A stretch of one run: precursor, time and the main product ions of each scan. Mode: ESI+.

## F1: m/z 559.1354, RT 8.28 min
75.1072: 44%, 109.0964: 53%, 147.0364: 55%, 158.9576: 41%,
203.0496: 46%, 218.1535: 44%, 223.0470: 49%, 242.2460: 47%,
245.1540: 67%, 256.2586: 59%, 267.2617: 46%, 275.2734: 42%,
283.0217: 44%, 284.3051: 49%, 288.0747: 50%, 298.0434: 45%,
327.0392: 44%, 330.9836: 54%, 331.7043: 42%, 339.8816: 40%,
341.3136: 47%, 346.2974: 44%, 355.0788: 45%, 359.2411: 46%,
362.4232: 39%, 378.2883: 100%, 378.8076: 58%, 379.2336: 44%,
380.2843: 47%, 381.2899: 43%, 415.2697: 49%, 416.2717: 50%,
489.1978: 58%, 502.7914: 53%, 511.3393: 72%, 557.1581: 40%

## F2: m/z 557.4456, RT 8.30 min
107.9605: 13%, 129.9817: 17%, 165.0963: 11%, 196.0907: 12%,
199.1056: 12%, 202.9816: 10%, 211.0278: 12%, 222.2336: 10%,
223.0619: 13%, 226.9475: 11%, 235.1244: 13%, 263.1213: 12%,
330.2313: 10%, 358.0620: 10%, 364.8743: 11%, 366.1067: 10%,
372.0962: 10%, 374.0906: 13%, 378.2852: 100%, 378.7879: 48%,
379.2875: 28%, 379.7958: 10%, 380.2845: 13%, 384.7398: 17%,
386.3024: 12%, 395.3090: 21%, 436.7821: 12%, 437.9887: 13%,
466.2741: 10%, 483.1832: 10%, 508.2669: 15%, 542.3571: 11%,
554.2531: 11%, 554.4238: 15%, 555.5393: 11%, 557.4427: 20%

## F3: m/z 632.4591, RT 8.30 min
127.0763: 26%, 129.9815: 20%, 133.0848: 26%, 177.0864: 45%,
189.0069: 17%, 246.1761: 17%, 256.2574: 48%, 257.2640: 19%,
272.0678: 20%, 275.1217: 25%, 277.1848: 30%, 281.0620: 26%,
288.1930: 22%, 288.9196: 25%, 323.2367: 17%, 326.9746: 23%,
328.1052: 23%, 328.3149: 30%, 344.9660: 34%, 349.3550: 23%,
361.3221: 17%, 377.2179: 19%, 384.1898: 16%, 430.8027: 19%,
437.0732: 19%, 447.2810: 22%, 475.3569: 19%, 527.2283: 20%,
533.2495: 26%, 562.4587: 20%, 566.1451: 23%, 618.4397: 17%,
629.8516: 23%, 630.3361: 17%, 630.4896: 66%, 632.4543: 100%

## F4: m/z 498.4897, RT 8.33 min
95.0418: 34%, 95.0923: 35%, 102.0827: 37%, 109.0943: 34%,
163.0702: 39%, 171.1378: 33%, 211.9769: 41%, 214.2132: 41%,
226.9462: 37%, 228.1286: 34%, 228.9632: 35%, 230.1357: 35%,
240.1142: 40%, 245.1533: 40%, 255.1372: 41%, 255.2280: 90%,
269.2455: 63%, 270.2766: 82%, 271.2746: 35%, 272.2746: 34%,
279.1193: 45%, 282.0703: 70%, 283.2628: 35%, 285.2495: 37%,
297.2713: 34%, 299.2538: 100%, 300.2605: 34%, 302.1277: 34%,
311.2962: 44%, 340.3551: 36%, 341.2337: 37%, 377.2527: 39%,
379.1330: 56%, 409.1383: 34%, 441.2257: 39%, 498.4893: 71%

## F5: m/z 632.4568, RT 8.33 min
107.9544: 18%, 170.9920: 22%, 191.1189: 20%, 204.0887: 26%,
206.0146: 25%, 215.0906: 24%, 235.1519: 21%, 255.2262: 16%,
256.2576: 100%, 257.2680: 27%, 285.0236: 28%, 291.8965: 19%,
299.1609: 20%, 300.2941: 25%, 328.3035: 21%, 328.9779: 18%,
335.1994: 13%, 341.3174: 18%, 352.3513: 26%, 381.2862: 16%,
406.9881: 25%, 411.2578: 19%, 425.2214: 20%, 434.7512: 13%,
480.3191: 28%, 488.3887: 13%, 501.9177: 28%, 502.0425: 21%,
516.1964: 28%, 537.3970: 20%, 567.2107: 26%, 609.5532: 26%,
617.2627: 14%, 629.3874: 17%, 630.4952: 66%, 632.4564: 81%

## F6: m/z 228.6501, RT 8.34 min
98.9667: 35%, 112.9790: 48%, 117.0652: 45%, 121.0203: 43%,
130.9942: 86%, 133.0318: 38%, 149.0034: 100%, 151.1442: 43%,
167.0138: 21%, 173.1056: 41%, 185.1081: 44%, 198.1145: 53%,
212.1331: 29%, 212.2316: 12%, 213.0323: 35%, 215.1254: 45%,
227.0312: 38%, 227.1481: 32%

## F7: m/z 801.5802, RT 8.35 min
111.1130: 32%, 178.0194: 32%, 184.0720: 26%, 228.0215: 27%,
288.8990: 25%, 304.9835: 27%, 306.2739: 24%, 323.2255: 28%,
356.8503: 32%, 359.2483: 25%, 360.2408: 24%, 362.8586: 24%,
371.0104: 32%, 381.2763: 29%, 381.2993: 35%, 397.2570: 26%,
415.2670: 24%, 423.1474: 25%, 437.9507: 35%, 439.2548: 27%,
441.2600: 35%, 441.3015: 66%, 442.2991: 26%, 443.1622: 38%,
443.2650: 100%, 444.2599: 28%, 450.9189: 27%, 461.2855: 73%,
462.3038: 24%, 478.3409: 26%, 522.2795: 26%, 528.7559: 31%,
639.1923: 27%, 668.4778: 27%, 682.5424: 23%, 747.6343: 28%

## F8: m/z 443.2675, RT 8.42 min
112.1179: 17%, 130.9951: 15%, 161.0237: 12%, 167.0448: 13%,
171.1350: 15%, 175.9708: 12%, 181.0452: 14%, 188.1134: 22%,
196.1157: 17%, 229.0985: 13%, 247.1258: 22%, 263.7250: 15%,
269.1091: 16%, 270.0760: 13%, 288.3415: 13%, 307.2254: 16%,
323.2219: 20%, 324.2260: 14%, 325.2427: 14%, 326.1870: 12%,
326.2589: 13%, 326.9744: 14%, 329.3965: 10%, 341.2345: 65%,
341.2856: 12%, 342.1484: 14%, 342.2434: 17%, 359.2416: 100%,
359.8333: 14%, 360.2526: 36%, 361.2538: 20%, 363.2342: 9%,
366.7043: 15%, 377.2545: 32%, 378.2579: 9%, 441.3199: 13%

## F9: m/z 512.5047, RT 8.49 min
46.9316: 5%, 68.9516: 5%, 87.0879: 5%, 102.0825: 5%,
109.0920: 6%, 121.8907: 5%, 125.1233: 5%, 129.0642: 5%,
153.1935: 6%, 167.1037: 6%, 175.9468: 6%, 191.1240: 6%,
231.2745: 5%, 250.2441: 5%, 256.2589: 91%, 256.8429: 5%,
257.2655: 14%, 269.2457: 5%, 270.2403: 5%, 270.2758: 6%,
274.2653: 11%, 283.2601: 55%, 284.2628: 28%, 285.2697: 9%,
299.3186: 7%, 311.2949: 6%, 327.1466: 6%, 338.8914: 5%,
344.3203: 7%, 359.2481: 5%, 391.4648: 5%, 409.1133: 5%,
421.9325: 5%, 455.1406: 5%, 494.4918: 6%, 512.5008: 100%

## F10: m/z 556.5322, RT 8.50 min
136.1106: 18%, 156.0957: 18%, 173.0715: 19%, 200.2044: 16%,
220.9301: 20%, 256.2597: 18%, 257.2604: 17%, 263.1562: 20%,
272.2576: 17%, 272.3102: 19%, 283.1284: 25%, 283.2579: 60%,
284.2878: 22%, 285.2447: 22%, 286.2368: 21%, 287.9223: 23%,
288.9089: 29%, 295.1477: 19%, 300.2857: 88%, 301.2883: 16%,
315.1602: 20%, 342.3356: 22%, 354.9208: 20%, 368.1034: 16%,
373.2323: 20%, 378.2844: 17%, 385.2153: 20%, 404.9669: 16%,
415.2772: 22%, 419.2559: 16%, 427.2990: 22%, 478.1796: 21%,
490.1392: 19%, 553.3635: 19%, 554.3290: 22%, 556.5251: 100%

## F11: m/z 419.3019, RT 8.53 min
94.9117: 18%, 95.0804: 30%, 149.0162: 40%, 151.1440: 25%,
185.1287: 22%, 208.1728: 17%, 216.9235: 23%, 221.1400: 19%,
221.2198: 20%, 222.0492: 29%, 225.2208: 22%, 228.1925: 20%,
239.0450: 15%, 254.9332: 28%, 266.0791: 30%, 283.0951: 41%,
284.0972: 28%, 285.2328: 24%, 298.9330: 18%, 299.2541: 100%,
299.3115: 23%, 300.2663: 46%, 301.1078: 42%, 301.1490: 30%,
303.1150: 20%, 313.2651: 38%, 321.1399: 32%, 328.2377: 19%,
339.1843: 16%, 355.1943: 28%, 356.9550: 15%, 369.2377: 23%,
377.2092: 18%, 379.7948: 16%, 400.1287: 22%, 416.4088: 20%

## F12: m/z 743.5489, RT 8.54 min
151.1220: 11%, 164.0061: 10%, 194.9953: 17%, 196.9995: 11%,
240.0951: 8%, 255.9921: 9%, 285.2378: 9%, 286.2400: 10%,
295.2432: 10%, 297.3082: 10%, 313.3225: 10%, 317.1411: 9%,
327.9386: 9%, 345.1757: 8%, 355.0706: 8%, 355.7794: 8%,
381.2998: 25%, 382.3036: 9%, 383.3046: 12%, 385.2327: 100%,
386.2343: 31%, 387.2350: 9%, 387.2952: 10%, 390.6658: 11%,
403.2509: 8%, 409.1693: 9%, 419.8954: 9%, 460.3034: 9%,
460.8755: 8%, 477.8443: 11%, 548.4609: 9%, 551.4954: 9%,
552.5173: 8%, 563.4710: 9%, 591.3512: 8%, 730.5419: 9%

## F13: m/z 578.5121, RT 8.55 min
109.0920: 17%, 126.8630: 17%, 189.1404: 13%, 194.0090: 13%,
216.9323: 13%, 272.2410: 11%, 288.9222: 15%, 291.2231: 11%,
299.2737: 15%, 300.2278: 12%, 300.2542: 17%, 300.2862: 66%,
301.2902: 27%, 303.3003: 16%, 328.3242: 14%, 329.2441: 20%,
359.2441: 13%, 361.2001: 15%, 403.9503: 12%, 416.0476: 15%,
420.9275: 15%, 431.8262: 12%, 449.3566: 20%, 459.2070: 15%,
476.3451: 15%, 504.2680: 15%, 515.2597: 15%, 522.3243: 11%,
524.2404: 13%, 524.4135: 13%, 552.5080: 11%, 563.3257: 15%,
575.3788: 18%, 575.4169: 11%, 576.4812: 14%, 578.5081: 100%

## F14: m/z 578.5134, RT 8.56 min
111.1130: 18%, 140.0875: 13%, 144.0693: 15%, 158.9547: 11%,
193.0071: 11%, 193.0956: 18%, 213.8139: 15%, 272.2574: 11%,
278.2749: 14%, 284.0764: 14%, 293.8842: 11%, 300.2839: 49%,
301.2863: 33%, 330.9756: 14%, 343.1568: 10%, 353.2658: 15%,
359.2403: 12%, 391.0001: 14%, 400.9848: 11%, 404.2103: 12%,
416.9733: 12%, 434.1819: 12%, 434.8454: 17%, 436.7476: 12%,
465.2552: 10%, 472.3413: 11%, 478.9583: 13%, 515.3138: 13%,
515.4042: 15%, 517.1718: 13%, 517.4568: 12%, 528.2125: 14%,
531.2789: 16%, 574.4581: 12%, 575.9706: 17%, 578.5104: 100%

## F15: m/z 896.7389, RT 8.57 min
149.0891: 9%, 184.0690: 8%, 301.1282: 8%, 365.8126: 7%,
381.2968: 6%, 385.2270: 6%, 385.2619: 9%, 386.2403: 12%,
392.1103: 7%, 455.8451: 9%, 483.2786: 6%, 486.9375: 6%,
491.9288: 6%, 493.2137: 12%, 496.1873: 6%, 507.8754: 6%,
531.9670: 8%, 534.4838: 100%, 535.4847: 39%, 536.5009: 7%,
538.5214: 12%, 539.1865: 6%, 540.3096: 11%, 551.0032: 7%,
570.8207: 7%, 583.2751: 7%, 584.8811: 7%, 592.4160: 6%,
593.5822: 14%, 615.3298: 9%, 692.8560: 7%, 739.2252: 8%,
798.4282: 6%, 893.6600: 8%, 893.7789: 8%, 894.6416: 6%

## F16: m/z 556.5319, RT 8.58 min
109.8916: 6%, 117.0673: 5%, 117.0996: 6%, 120.0875: 5%,
124.0707: 6%, 130.0517: 5%, 133.0777: 5%, 133.1007: 7%,
219.0770: 5%, 223.0557: 5%, 225.0331: 5%, 226.9473: 5%,
227.1931: 5%, 233.0238: 5%, 256.2592: 12%, 267.0047: 5%,
273.1055: 5%, 274.2740: 5%, 283.2588: 63%, 284.2662: 11%,
286.2707: 5%, 300.2876: 38%, 301.2898: 9%, 311.2952: 8%,
345.1837: 5%, 356.0690: 5%, 361.2384: 5%, 475.4865: 5%,
494.4949: 12%, 495.5059: 7%, 496.4895: 5%, 510.1474: 7%,
553.8705: 5%, 554.1703: 5%, 554.3810: 5%, 556.5273: 100%

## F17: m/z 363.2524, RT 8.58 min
51.0306: 10%, 90.9778: 8%, 111.0396: 10%, 115.0696: 12%,
121.0213: 8%, 121.0969: 15%, 149.0177: 100%, 150.0204: 19%,
151.1810: 5%, 167.0216: 10%, 227.0132: 11%, 245.1841: 13%,
267.1347: 8%, 282.2689: 8%, 289.0174: 9%, 308.2364: 11%,
317.7229: 6%, 323.2184: 11%, 325.2568: 10%, 344.3156: 8%,
344.9915: 6%, 346.2305: 11%, 347.1233: 8%, 359.2477: 8%,
361.2800: 8%

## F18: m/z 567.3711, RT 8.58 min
109.0963: 8%, 169.0539: 7%, 174.8298: 7%, 179.1068: 8%,
193.0185: 6%, 213.1137: 8%, 228.9268: 7%, 247.1351: 6%,
254.0544: 6%, 272.7242: 7%, 277.0473: 6%, 277.1737: 100%,
278.1779: 20%, 279.0468: 7%, 279.1554: 11%, 279.1880: 47%,
280.1931: 13%, 282.0784: 7%, 303.1830: 8%, 311.2876: 6%,
313.1815: 12%, 325.1349: 6%, 327.1583: 69%, 328.1608: 17%,
329.1384: 9%, 329.1707: 40%, 330.1759: 7%, 331.1819: 9%,
347.2642: 6%, 416.1700: 6%, 431.2235: 6%, 436.1955: 6%,
447.9792: 6%, 467.2407: 7%, 565.3400: 6%, 567.3649: 14%

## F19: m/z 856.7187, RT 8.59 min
85.9443: 14%, 125.0633: 15%, 126.1269: 14%, 157.1017: 12%,
180.0186: 15%, 184.0682: 100%, 185.0711: 16%, 186.0668: 20%,
193.1208: 14%, 226.9443: 12%, 279.1854: 20%, 284.2914: 13%,
298.2596: 12%, 307.1904: 13%, 323.0981: 24%, 327.2585: 14%,
360.0634: 15%, 427.1472: 11%, 428.1428: 12%, 430.3646: 17%,
457.2104: 12%, 465.2130: 11%, 485.3328: 15%, 490.2365: 12%,
531.3623: 11%, 534.4886: 14%, 551.5272: 18%, 552.5042: 20%,
585.2574: 12%, 633.7265: 13%, 697.3944: 12%, 727.3148: 12%,
749.4307: 11%, 771.2755: 11%, 841.7028: 13%, 856.7073: 13%

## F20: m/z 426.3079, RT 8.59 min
96.0803: 51%, 111.1235: 82%, 125.1256: 53%, 126.0108: 55%,
131.0451: 62%, 171.0465: 75%, 183.0343: 68%, 184.9937: 68%,
220.9362: 72%, 225.0898: 58%, 236.0647: 54%, 247.0319: 62%,
255.0924: 50%, 257.0983: 62%, 265.0706: 60%, 272.9214: 68%,
273.1449: 54%, 283.1018: 57%, 284.0818: 57%, 288.9261: 46%,
299.2553: 96%, 301.1144: 84%, 302.1411: 66%, 327.2801: 55%,
328.2887: 51%, 329.2374: 63%, 342.3028: 53%, 348.1545: 46%,
359.2645: 68%, 361.2006: 60%, 385.2321: 86%, 386.2355: 100%,
397.1699: 49%, 399.2264: 47%, 405.1595: 60%, 409.2344: 54%

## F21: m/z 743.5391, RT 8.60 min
105.9952: 12%, 133.0800: 11%, 145.1102: 9%, 150.0139: 10%,
177.0889: 13%, 193.0517: 10%, 197.0026: 12%, 229.2309: 10%,
276.2875: 14%, 278.3052: 12%, 299.0642: 11%, 345.1947: 12%,
363.2401: 9%, 365.2540: 10%, 382.2967: 9%, 383.3124: 9%,
385.2343: 100%, 385.2781: 10%, 386.2306: 32%, 386.2785: 11%,
387.2560: 12%, 403.2435: 11%, 403.9470: 9%, 441.9861: 11%,
463.3483: 11%, 465.5264: 13%, 475.2566: 13%, 523.8813: 9%,
533.0192: 10%, 541.8331: 11%, 551.5085: 11%, 564.6637: 10%,
574.0823: 8%, 591.5118: 9%, 655.3896: 10%, 685.0814: 9%

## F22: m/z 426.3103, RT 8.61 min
121.0925: 41%, 131.9577: 50%, 137.1293: 51%, 157.1515: 52%,
169.0306: 58%, 180.9916: 40%, 210.0807: 42%, 215.1371: 36%,
243.2316: 45%, 248.0555: 44%, 252.2026: 44%, 261.2460: 61%,
266.0724: 88%, 281.0735: 41%, 283.0282: 53%, 289.1392: 38%,
299.2557: 72%, 300.2452: 35%, 301.1129: 100%, 301.1425: 46%,
302.1169: 44%, 309.2652: 47%, 320.3953: 56%, 330.2490: 38%,
357.1485: 53%, 371.1484: 39%, 373.3287: 36%, 377.2097: 41%,
379.2062: 47%, 385.1609: 36%, 385.2332: 95%, 386.2344: 45%,
397.2294: 50%, 403.2035: 48%, 409.4316: 43%, 424.2163: 45%

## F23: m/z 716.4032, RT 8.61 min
119.0803: 100%, 120.0831: 44%, 127.0290: 28%, 128.0649: 27%,
129.0553: 29%, 131.1021: 24%, 139.0652: 27%, 169.8905: 27%,
178.0885: 23%, 184.0693: 23%, 191.1242: 25%, 191.9971: 35%,
226.9563: 31%, 256.9037: 31%, 269.8569: 23%, 293.1415: 24%,
299.2535: 31%, 327.1613: 29%, 339.1188: 27%, 345.3130: 25%,
348.1471: 31%, 381.2663: 26%, 385.2525: 25%, 387.2567: 29%,
415.1113: 25%, 424.3597: 27%, 429.8694: 26%, 430.3357: 23%,
441.3255: 25%, 466.1060: 29%, 497.2257: 27%, 525.4855: 23%,
578.5205: 29%, 609.3442: 25%, 633.1506: 25%, 714.2606: 23%

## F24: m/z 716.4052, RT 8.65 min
112.0419: 30%, 119.0795: 100%, 181.0958: 22%, 194.9983: 27%,
219.0268: 21%, 226.9411: 22%, 238.0925: 20%, 248.1461: 23%,
255.1748: 25%, 262.1019: 25%, 271.1328: 19%, 282.2720: 21%,
304.1847: 23%, 330.1077: 26%, 331.1351: 23%, 353.2548: 20%,
354.1978: 22%, 359.2480: 29%, 361.1776: 27%, 381.3242: 32%,
385.2291: 49%, 393.2460: 24%, 412.1975: 34%, 431.0248: 20%,
442.3079: 25%, 461.3756: 22%, 462.9239: 21%, 463.3264: 20%,
545.2789: 27%, 549.5101: 24%, 563.2693: 25%, 563.3497: 19%,
566.4943: 24%, 578.5092: 21%, 659.3065: 25%, 699.3799: 24%

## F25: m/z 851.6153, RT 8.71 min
72.0320: 31%, 80.0166: 33%, 86.0144: 27%, 184.0655: 94%,
201.0218: 18%, 219.1565: 27%, 226.9532: 32%, 239.2299: 18%,
283.0181: 27%, 301.1161: 59%, 302.1169: 22%, 356.0464: 20%,
381.2546: 34%, 384.3765: 26%, 391.8982: 21%, 420.2875: 19%,
461.3461: 23%, 479.3161: 19%, 493.1835: 17%, 497.3322: 30%,
551.5002: 100%, 552.5066: 49%, 553.5153: 22%, 565.4771: 23%,
586.7407: 28%, 608.7452: 22%, 631.3997: 25%, 631.4547: 27%,
645.1769: 17%, 653.2776: 20%, 702.4842: 19%, 724.4792: 18%,
793.4620: 19%, 809.0615: 18%, 835.5782: 17%, 849.6928: 27%

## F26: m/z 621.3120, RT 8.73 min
129.9835: 22%, 131.0746: 23%, 133.0800: 20%, 134.0802: 19%,
141.1588: 22%, 159.0777: 20%, 165.1548: 18%, 187.9194: 21%,
188.0994: 20%, 215.1383: 72%, 221.1253: 20%, 223.0453: 44%,
224.0502: 20%, 231.0688: 20%, 241.0549: 31%, 243.1693: 20%,
271.2022: 64%, 275.1574: 22%, 279.1118: 56%, 280.1134: 22%,
301.2112: 23%, 312.3280: 26%, 335.1746: 18%, 336.1756: 18%,
365.3069: 20%, 382.1210: 28%, 397.3813: 21%, 453.1216: 34%,
454.1147: 24%, 455.1150: 24%, 483.1564: 20%, 492.4057: 19%,
509.1856: 100%, 607.4935: 21%, 611.2211: 19%, 619.5294: 23%

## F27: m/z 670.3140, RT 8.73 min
123.1084: 26%, 133.0799: 32%, 193.0459: 24%, 198.9676: 23%,
229.1343: 27%, 238.1324: 25%, 265.9651: 23%, 274.1913: 26%,
282.9475: 23%, 283.9088: 28%, 291.2605: 24%, 311.2554: 23%,
329.0782: 23%, 330.9111: 29%, 355.0707: 25%, 387.1544: 27%,
391.2482: 24%, 413.2605: 34%, 453.0546: 29%, 479.0021: 24%,
521.9518: 26%, 541.1566: 28%, 572.4478: 25%, 594.9565: 26%,
597.2177: 82%, 598.2176: 32%, 600.2236: 24%, 609.0883: 32%,
627.2017: 28%, 652.8295: 24%, 653.2796: 100%, 654.2817: 71%,
655.2892: 58%, 667.4468: 26%, 667.5838: 27%, 668.6161: 24%

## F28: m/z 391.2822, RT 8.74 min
121.0202: 13%, 148.9434: 20%, 149.0171: 100%, 149.0916: 6%,
150.0185: 15%, 151.0218: 18%, 172.9851: 20%, 184.1042: 9%,
205.9998: 18%, 213.0350: 14%, 225.0299: 13%, 242.1032: 10%,
311.2870: 11%, 325.0233: 20%, 344.9813: 18%

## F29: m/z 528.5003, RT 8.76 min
91.0461: 14%, 129.9858: 12%, 136.0759: 9%, 177.0820: 12%,
210.1988: 11%, 228.2228: 12%, 239.0206: 13%, 244.1694: 10%,
248.9335: 10%, 254.2858: 9%, 256.2534: 8%, 258.9517: 10%,
265.9523: 9%, 269.2426: 9%, 270.2769: 18%, 271.2902: 7%,
283.2572: 100%, 284.2619: 26%, 284.2920: 11%, 285.2616: 24%,
285.9307: 10%, 291.2845: 8%, 299.2602: 7%, 311.2979: 10%,
317.0209: 16%, 344.9691: 9%, 345.3129: 9%, 346.0009: 14%,
381.0719: 9%, 381.2855: 9%, 382.2963: 8%, 401.2243: 9%,
435.1529: 9%, 471.3910: 11%, 525.6448: 9%, 526.5184: 16%

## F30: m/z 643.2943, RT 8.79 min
115.0802: 8%, 122.0578: 5%, 131.9669: 5%, 220.9244: 4%,
255.1560: 4%, 255.2036: 6%, 282.9044: 5%, 283.1219: 5%,
284.2881: 5%, 319.2283: 5%, 321.1935: 4%, 330.2454: 5%,
338.3366: 13%, 339.3425: 4%, 340.1308: 4%, 349.1910: 4%,
355.0786: 5%, 365.3115: 9%, 365.9045: 6%, 379.8884: 4%,
388.1851: 4%, 391.3077: 5%, 398.3603: 5%, 439.1548: 4%,
450.8261: 4%, 510.1879: 7%, 514.4208: 5%, 534.3613: 4%,
562.8687: 4%, 567.2385: 4%, 623.3088: 7%, 639.9824: 4%,
640.5161: 8%, 641.5236: 10%, 641.6011: 5%, 643.2886: 100%

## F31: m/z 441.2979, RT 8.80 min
119.0823: 44%, 123.1108: 33%, 149.0140: 44%, 157.0044: 40%,
170.9996: 6%, 175.1403: 38%, 177.0015: 34%, 177.1286: 36%,
196.0905: 47%, 220.9303: 46%, 221.0811: 36%, 238.1510: 26%,
257.0759: 36%, 273.1384: 16%, 284.2545: 30%, 286.8264: 45%,
288.8585: 23%, 301.2565: 38%, 305.9085: 39%, 309.1812: 25%,
312.3096: 26%, 315.2029: 30%, 325.8528: 26%, 341.2369: 29%,
359.2400: 100%, 371.1561: 33%, 381.9775: 26%, 384.1542: 43%,
393.7989: 43%, 395.2215: 28%, 435.0619: 5%, 437.1891: 21%,
439.1924: 29%, 439.3389: 26%, 441.2976: 29%

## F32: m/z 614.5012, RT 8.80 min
103.0639: 10%, 125.1279: 9%, 127.0133: 10%, 142.1416: 11%,
166.0767: 11%, 203.2281: 9%, 217.1026: 13%, 223.0583: 10%,
225.0421: 11%, 227.0492: 10%, 271.9428: 10%, 281.0502: 8%,
284.2928: 19%, 285.2870: 11%, 291.1420: 9%, 301.0528: 11%,
302.2345: 11%, 311.7227: 11%, 312.3236: 67%, 313.1540: 8%,
313.3255: 26%, 315.2312: 9%, 320.1532: 8%, 327.9499: 9%,
331.3237: 8%, 335.2172: 9%, 342.0157: 8%, 343.3121: 10%,
345.1910: 10%, 356.0652: 27%, 386.2355: 10%, 410.2896: 9%,
417.0390: 10%, 459.1949: 9%, 466.7979: 9%, 614.4969: 100%

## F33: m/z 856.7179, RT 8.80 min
163.0522: 11%, 166.8031: 10%, 184.0675: 100%, 185.0694: 11%,
186.0695: 9%, 190.9234: 8%, 207.8460: 10%, 215.1312: 9%,
216.1772: 11%, 226.9473: 9%, 249.2005: 10%, 257.9571: 12%,
301.1136: 9%, 302.1169: 10%, 361.1704: 9%, 437.1850: 9%,
441.2982: 16%, 474.3202: 8%, 482.3133: 8%, 519.1743: 8%,
527.1926: 9%, 537.7377: 8%, 588.3901: 9%, 590.4864: 10%,
607.5530: 8%, 619.0972: 9%, 633.4962: 8%, 635.4857: 8%,
644.2933: 9%, 663.4208: 11%, 691.4492: 9%, 713.7715: 10%,
789.9745: 8%, 853.6164: 8%, 854.6760: 10%, 856.7065: 28%

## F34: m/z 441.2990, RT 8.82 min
107.0815: 81%, 130.9927: 48%, 169.0953: 23%, 184.9449: 52%,
187.0152: 78%, 190.0804: 46%, 191.0967: 45%, 193.0489: 78%,
209.9336: 80%, 210.0115: 9%, 210.9120: 62%, 220.9350: 81%,
227.1991: 59%, 236.9245: 12%, 241.8497: 68%, 281.0668: 77%,
300.1731: 38%, 321.0473: 48%, 323.2327: 58%, 331.2114: 51%,
341.2288: 64%, 344.9065: 48%, 359.2410: 100%, 387.9970: 65%,
405.0593: 59%, 419.1870: 58%, 423.2416: 48%, 424.4458: 61%,
438.7255: 71%, 439.2757: 52%

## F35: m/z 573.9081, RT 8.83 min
93.0082: 43%, 133.0808: 100%, 144.0692: 50%, 166.0813: 52%,
173.1475: 42%, 177.1074: 65%, 179.1095: 41%, 188.0940: 49%,
189.0997: 57%, 197.0668: 47%, 210.1091: 52%, 221.1358: 42%,
232.1197: 52%, 236.9735: 47%, 253.2875: 49%, 254.1391: 47%,
255.1559: 46%, 268.9912: 51%, 272.1692: 51%, 301.9337: 42%,
314.2429: 47%, 340.3363: 46%, 342.3359: 51%, 346.2157: 42%,
356.7977: 50%, 372.9290: 42%, 436.2204: 41%, 441.2963: 49%,
445.3134: 42%, 538.4253: 42%, 542.7828: 49%, 570.4984: 42%,
571.2305: 42%, 571.3208: 42%, 571.3856: 59%, 572.4056: 47%

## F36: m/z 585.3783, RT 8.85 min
129.1006: 19%, 232.0502: 15%, 242.1935: 18%, 255.2183: 15%,
256.2602: 18%, 259.0866: 24%, 270.2757: 23%, 282.0620: 19%,
283.2695: 22%, 284.2964: 27%, 312.1693: 21%, 312.3205: 20%,
313.3199: 15%, 320.8623: 19%, 342.1707: 18%, 343.1546: 15%,
349.7419: 17%, 357.0800: 20%, 367.2038: 15%, 399.2388: 21%,
400.1815: 21%, 419.1956: 20%, 421.1531: 16%, 424.3397: 18%,
429.2267: 16%, 435.0997: 16%, 446.9823: 22%, 524.2463: 15%,
528.3175: 15%, 552.4954: 18%, 562.3549: 18%, 568.3200: 16%,
582.4218: 15%, 582.5898: 17%, 583.3677: 71%, 585.3796: 100%

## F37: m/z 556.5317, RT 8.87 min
167.0655: 21%, 193.0992: 22%, 200.9491: 18%, 203.0444: 17%,
209.1826: 15%, 236.1205: 19%, 243.9341: 15%, 253.0414: 20%,
256.2593: 60%, 257.2668: 17%, 272.2554: 15%, 283.1997: 17%,
283.2546: 39%, 286.9958: 19%, 309.2836: 18%, 312.2824: 21%,
314.1838: 15%, 315.2144: 16%, 356.0681: 38%, 357.0775: 17%,
366.2710: 20%, 376.9868: 18%, 387.9612: 21%, 388.9706: 16%,
389.9738: 20%, 404.9644: 16%, 405.9861: 17%, 413.2702: 17%,
460.2030: 16%, 526.2581: 17%, 539.5170: 18%, 553.3854: 15%,
554.3749: 19%, 554.8800: 31%, 554.9169: 16%, 556.5328: 100%

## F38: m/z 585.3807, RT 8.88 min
117.0827: 19%, 123.0405: 19%, 133.0804: 25%, 149.1116: 17%,
169.1864: 20%, 188.1166: 21%, 198.8029: 17%, 206.1206: 16%,
225.1890: 23%, 226.9599: 19%, 233.0124: 29%, 255.2342: 24%,
275.8586: 27%, 280.6876: 16%, 284.2957: 21%, 284.3225: 19%,
299.2544: 18%, 311.2882: 21%, 323.1979: 18%, 326.8889: 18%,
345.9688: 20%, 357.0732: 19%, 365.1068: 20%, 401.1976: 18%,
405.6534: 24%, 431.8819: 17%, 445.2980: 19%, 480.5772: 21%,
493.2778: 17%, 545.3740: 23%, 551.5009: 17%, 575.1714: 23%,
582.9079: 17%, 583.3610: 41%, 583.5306: 18%, 585.3784: 100%

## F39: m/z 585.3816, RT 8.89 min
125.1260: 23%, 129.9772: 19%, 131.1001: 22%, 133.0758: 30%,
147.0556: 21%, 148.1098: 23%, 157.0996: 29%, 158.9604: 28%,
191.0944: 18%, 224.2047: 33%, 252.1654: 25%, 256.2609: 22%,
283.2599: 24%, 284.2890: 24%, 285.3028: 20%, 293.1593: 24%,
299.2542: 33%, 301.1191: 19%, 301.2123: 18%, 312.3174: 19%,
330.2643: 21%, 341.2076: 22%, 361.9392: 20%, 401.1888: 24%,
418.9885: 25%, 434.2831: 18%, 442.3220: 22%, 443.6577: 19%,
465.1799: 20%, 487.3347: 26%, 544.2870: 27%, 547.8437: 21%,
582.4034: 25%, 583.3649: 97%, 583.5563: 25%, 585.3811: 100%

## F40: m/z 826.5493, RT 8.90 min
117.0827: 24%, 123.1111: 37%, 152.0672: 31%, 184.0689: 100%,
203.1634: 26%, 220.0376: 62%, 226.9419: 25%, 276.2320: 24%,
304.0816: 55%, 305.0712: 21%, 329.2491: 29%, 370.8849: 37%,
383.9603: 32%, 393.2947: 31%, 398.9413: 36%, 400.2617: 25%,
409.3240: 26%, 413.2686: 34%, 438.3100: 24%, 441.3011: 22%,
442.3094: 33%, 475.4660: 41%, 500.0836: 32%, 523.4658: 79%,
524.4803: 24%, 525.4840: 25%, 615.7865: 22%, 633.1172: 23%,
674.4082: 26%, 675.7522: 29%, 684.3022: 26%, 739.3635: 25%,
766.4944: 24%, 784.0045: 27%, 785.4926: 22%, 799.4944: 25%

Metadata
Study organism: Bacteria
Acquired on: maXis
Medium: ISP2
Method: maXis LC-MS/MS
Material: bacterial culture
Health: cystic fibrosis
Data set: CF sputum bacterial isolates
MassIVE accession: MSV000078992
